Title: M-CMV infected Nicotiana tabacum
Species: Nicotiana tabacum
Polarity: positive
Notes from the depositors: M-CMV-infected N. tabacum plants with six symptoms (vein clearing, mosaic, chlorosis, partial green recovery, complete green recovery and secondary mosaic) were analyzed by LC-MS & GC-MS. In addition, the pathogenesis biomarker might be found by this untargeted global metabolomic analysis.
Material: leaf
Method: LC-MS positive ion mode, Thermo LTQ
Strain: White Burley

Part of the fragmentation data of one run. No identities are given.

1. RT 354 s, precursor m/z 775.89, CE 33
```text
495.47=100.0
521.51=47.6
493.47=43.5
496.41=24.6
523.62=20.0
494.71=20.0
522.63=14.1
492.85=7.0
524.72=5.0
```

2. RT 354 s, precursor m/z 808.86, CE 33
```text
749.63=100.0
750.65=35.4
625.59=25.3
626.73=11.5
603.69=2.5
```

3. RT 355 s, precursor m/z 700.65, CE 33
```text
683.53=100.0
429.36=53.3
357.30=25.4
681.39=18.2
430.46=15.9
682.69=15.8
375.25=6.8
665.61=4.2
358.47=3.8
269.15=3.4
```

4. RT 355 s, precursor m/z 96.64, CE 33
```text
95.94=100.0
96.97=16.8
```

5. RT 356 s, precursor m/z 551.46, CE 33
```text
533.61=100.0
429.54=34.4
345.48=30.0
411.44=25.5
495.61=23.9
359.45=16.7
209.21=16.4
459.52=16.1
211.28=15.0
197.05=13.8
```

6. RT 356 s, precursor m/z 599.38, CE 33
```text
549.54=100.0
567.59=81.4
581.45=61.9
429.54=30.2
411.50=20.6
223.28=17.5
509.41=17.1
209.17=16.3
190.98=15.4
265.38=14.7
```

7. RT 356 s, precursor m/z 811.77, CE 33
```text
519.45=100.0
533.53=91.3
534.62=21.1
520.55=18.3
751.64=5.7
750.82=5.4
315.37=4.4
793.63=3.0
649.58=2.1
```

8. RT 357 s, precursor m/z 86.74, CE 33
```text
86.92=100.0
86.08=7.2
```

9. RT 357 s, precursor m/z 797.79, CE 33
```text
519.49=100.0
520.46=23.8
779.39=5.4
```

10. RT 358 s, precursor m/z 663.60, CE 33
```text
607.45=100.0
551.51=58.8
495.45=8.9
608.56=6.2
552.54=2.9
```

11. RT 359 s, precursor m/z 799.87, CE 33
```text
520.47=100.0
519.44=62.7
521.45=18.5
522.49=2.4
```

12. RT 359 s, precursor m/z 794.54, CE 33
```text
614.76=100.0
613.74=62.0
596.77=13.7
595.78=8.9
335.41=7.5
758.49=4.9
757.55=3.9
336.43=3.2
337.41=2.9
522.72=2.4
```

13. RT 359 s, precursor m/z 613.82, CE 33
```text
595.73=100.0
521.66=37.7
596.70=27.0
539.65=23.6
503.57=20.1
337.46=9.4
522.73=9.4
335.41=8.8
577.63=8.4
489.41=8.4
```

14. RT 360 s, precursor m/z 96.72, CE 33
```text
95.97=100.0
96.86=16.8
```

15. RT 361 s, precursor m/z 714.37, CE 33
```text
696.53=100.0
534.65=19.3
516.54=2.9
```

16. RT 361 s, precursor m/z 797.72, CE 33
```text
519.46=100.0
520.42=22.9
```

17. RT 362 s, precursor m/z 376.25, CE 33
```text
359.20=100.0
341.49=2.4
```

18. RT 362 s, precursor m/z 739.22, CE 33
```text
483.50=100.0
482.55=42.0
719.81=41.5
557.67=35.1
575.78=23.8
484.52=17.7
558.78=12.0
511.58=11.4
720.78=9.4
576.79=8.7
```

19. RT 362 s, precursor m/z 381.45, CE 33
```text
355.34=100.0
349.29=92.5
217.30=88.6
297.42=81.1
253.11=56.4
251.14=45.2
363.24=38.5
158.25=36.7
257.94=31.0
318.30=27.1
```

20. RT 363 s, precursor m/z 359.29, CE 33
```text
341.40=100.0
```

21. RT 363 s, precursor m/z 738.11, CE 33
```text
482.44=100.0
718.82=27.1
483.49=23.7
556.72=23.5
574.54=21.8
719.82=16.0
492.59=11.2
557.87=10.5
510.55=9.4
449.47=6.9
```

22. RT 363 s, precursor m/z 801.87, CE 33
```text
521.48=100.0
522.54=22.5
```

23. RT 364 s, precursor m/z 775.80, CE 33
```text
519.44=100.0
497.52=37.0
520.47=22.8
498.56=8.7
```

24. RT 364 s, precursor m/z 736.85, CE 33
```text
482.48=100.0
556.69=31.7
718.77=27.9
574.62=23.3
483.43=19.8
719.88=13.1
510.61=13.0
575.63=11.7
492.53=10.5
557.64=8.2
```

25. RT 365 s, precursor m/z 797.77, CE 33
```text
519.52=100.0
617.58=33.0
520.57=18.2
618.76=7.0
599.70=6.5
337.44=2.4
779.45=2.3
```

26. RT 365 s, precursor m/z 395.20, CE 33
```text
152.95=100.0
265.12=21.1
264.34=9.3
```

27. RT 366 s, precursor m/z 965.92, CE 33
```text
685.60=100.0
683.51=96.2
686.61=30.4
684.60=28.9
803.76=11.9
681.55=10.0
521.52=8.0
523.64=7.6
804.97=5.7
687.64=4.0
```

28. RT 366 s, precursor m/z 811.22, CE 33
```text
417.36=100.0
```

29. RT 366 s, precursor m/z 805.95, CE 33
```text
525.59=100.0
526.64=97.7
521.48=82.5
523.69=68.8
522.61=62.1
524.56=44.2
520.56=42.7
549.54=37.3
787.79=13.9
630.62=13.3
```

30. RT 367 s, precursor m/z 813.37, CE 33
```text
417.46=100.0
418.47=22.9
```

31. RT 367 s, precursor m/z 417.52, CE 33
```text
305.28=100.0
306.26=11.1
174.92=5.0
399.13=4.3
```

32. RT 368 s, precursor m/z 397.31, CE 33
```text
153.03=100.0
153.98=54.0
265.86=45.7
265.00=19.9
264.35=4.9
155.00=4.3
266.91=2.2
```

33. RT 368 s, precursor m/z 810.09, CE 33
```text
611.60=100.0
553.55=63.9
533.33=57.9
498.56=55.2
583.43=54.4
790.97=41.1
563.58=40.2
646.49=39.9
472.31=39.1
551.65=39.0
```

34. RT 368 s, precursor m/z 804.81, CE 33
```text
521.51=100.0
520.47=93.9
525.53=86.0
524.52=75.3
519.43=69.1
523.55=35.1
522.61=17.2
526.46=11.6
736.89=7.6
547.57=5.4
```

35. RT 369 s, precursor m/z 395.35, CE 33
```text
152.99=100.0
264.84=31.2
152.15=5.1
263.91=3.0
```

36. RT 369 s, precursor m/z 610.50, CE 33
```text
355.14=100.0
313.39=97.7
575.79=60.0
337.51=51.5
592.49=31.3
574.86=25.3
593.49=22.4
356.18=20.9
267.04=14.5
336.47=9.1
```

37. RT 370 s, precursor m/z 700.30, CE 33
```text
429.34=100.0
681.50=72.0
357.50=47.6
680.78=45.3
683.35=45.1
682.40=24.1
430.49=16.7
518.59=8.1
414.38=7.0
375.08=6.8
```

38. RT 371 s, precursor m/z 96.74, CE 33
```text
95.90=100.0
97.01=26.2
```

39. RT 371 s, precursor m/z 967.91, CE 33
```text
683.59=100.0
681.49=87.3
687.60=68.1
682.57=32.0
684.61=27.4
688.65=22.0
521.58=8.0
805.86=7.0
803.88=5.2
525.62=4.6
```

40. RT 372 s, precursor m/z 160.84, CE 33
```text
128.89=100.0
143.04=14.9
127.92=10.2
161.00=8.3
143.97=7.3
142.02=4.0
133.09=2.2
71.88=2.1
```

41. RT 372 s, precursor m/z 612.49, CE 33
```text
576.60=100.0
313.39=81.0
314.37=70.8
338.44=52.8
337.38=40.5
594.54=28.6
577.70=6.1
354.97=6.1
263.29=5.4
357.31=5.2
```

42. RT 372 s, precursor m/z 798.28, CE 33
```text
519.51=100.0
779.51=40.4
523.61=33.1
481.48=33.0
761.82=25.7
780.51=21.0
520.60=18.1
762.77=17.9
524.61=16.0
618.75=16.0
```

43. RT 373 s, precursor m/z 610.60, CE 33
```text
313.40=100.0
575.66=64.9
337.38=64.6
593.62=20.3
575.01=9.1
263.39=7.2
592.61=6.3
331.11=4.2
355.08=3.8
591.60=2.2
```

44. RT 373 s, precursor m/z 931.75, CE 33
```text
653.59=100.0
681.52=42.0
654.57=25.6
682.51=12.3
769.70=7.9
491.49=6.8
770.63=3.5
519.58=3.4
```

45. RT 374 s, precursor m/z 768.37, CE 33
```text
589.77=100.0
571.64=33.7
589.09=9.9
733.58=7.2
337.30=7.1
309.42=4.2
335.37=3.2
311.46=2.4
```

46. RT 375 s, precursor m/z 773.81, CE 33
```text
493.49=100.0
521.54=44.1
494.52=21.5
519.49=21.1
495.50=19.9
522.56=12.5
520.52=5.8
496.57=3.2
```

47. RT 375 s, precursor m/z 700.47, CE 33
```text
683.51=100.0
682.80=15.3
429.41=10.9
357.40=4.8
681.59=2.5
680.92=2.4
430.39=2.1
```

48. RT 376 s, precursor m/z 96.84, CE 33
```text
95.86=100.0
97.01=49.4
```

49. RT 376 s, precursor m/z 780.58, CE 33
```text
763.61=100.0
535.58=60.6
762.75=53.1
745.66=52.8
502.47=44.1
482.44=40.0
481.34=37.4
591.72=34.6
761.03=33.5
507.64=33.4
```

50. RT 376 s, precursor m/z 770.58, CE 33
```text
589.56=100.0
590.63=62.9
571.66=22.9
572.60=14.4
335.50=8.2
337.45=6.1
733.64=5.3
311.35=5.2
734.62=3.4
309.42=3.3
```

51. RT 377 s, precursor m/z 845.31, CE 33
```text
691.72=100.0
702.56=99.3
662.60=88.9
690.61=51.1
747.65=18.6
799.73=17.7
731.73=14.6
735.56=13.8
502.65=11.7
565.54=10.4
```

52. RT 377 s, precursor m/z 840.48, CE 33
```text
489.43=100.0
613.61=49.6
529.49=48.7
633.57=42.6
335.36=35.1
518.48=21.6
673.66=20.3
517.52=19.8
771.43=13.8
614.68=13.1
```

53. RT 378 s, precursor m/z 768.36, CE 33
```text
589.54=100.0
571.61=30.0
335.30=13.9
311.48=8.6
733.79=4.6
577.74=3.3
578.78=3.0
```

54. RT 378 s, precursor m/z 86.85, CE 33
```text
87.07=100.0
86.14=6.1
```

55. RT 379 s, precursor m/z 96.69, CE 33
```text
97.01=100.0
54.90=0.9
```

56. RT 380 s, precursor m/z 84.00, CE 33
```text
83.80=100.0
55.03=0.1
```

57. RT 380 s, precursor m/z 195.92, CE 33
```text
163.89=100.0
162.94=8.9
181.76=4.1
178.14=3.3
177.11=2.8
```

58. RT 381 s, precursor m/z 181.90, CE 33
```text
149.88=100.0
133.93=51.2
132.93=24.5
134.99=20.4
167.99=17.0
148.95=14.0
163.06=8.9
164.11=6.7
167.33=5.0
135.90=3.2
```

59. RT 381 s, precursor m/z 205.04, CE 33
```text
187.02=100.0
186.09=73.1
170.06=25.8
169.19=11.2
149.07=6.1
188.04=5.2
172.94=2.1
```

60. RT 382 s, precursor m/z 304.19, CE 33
```text
286.84=100.0
199.08=18.5
271.99=2.9
270.87=2.4
285.44=2.3
```
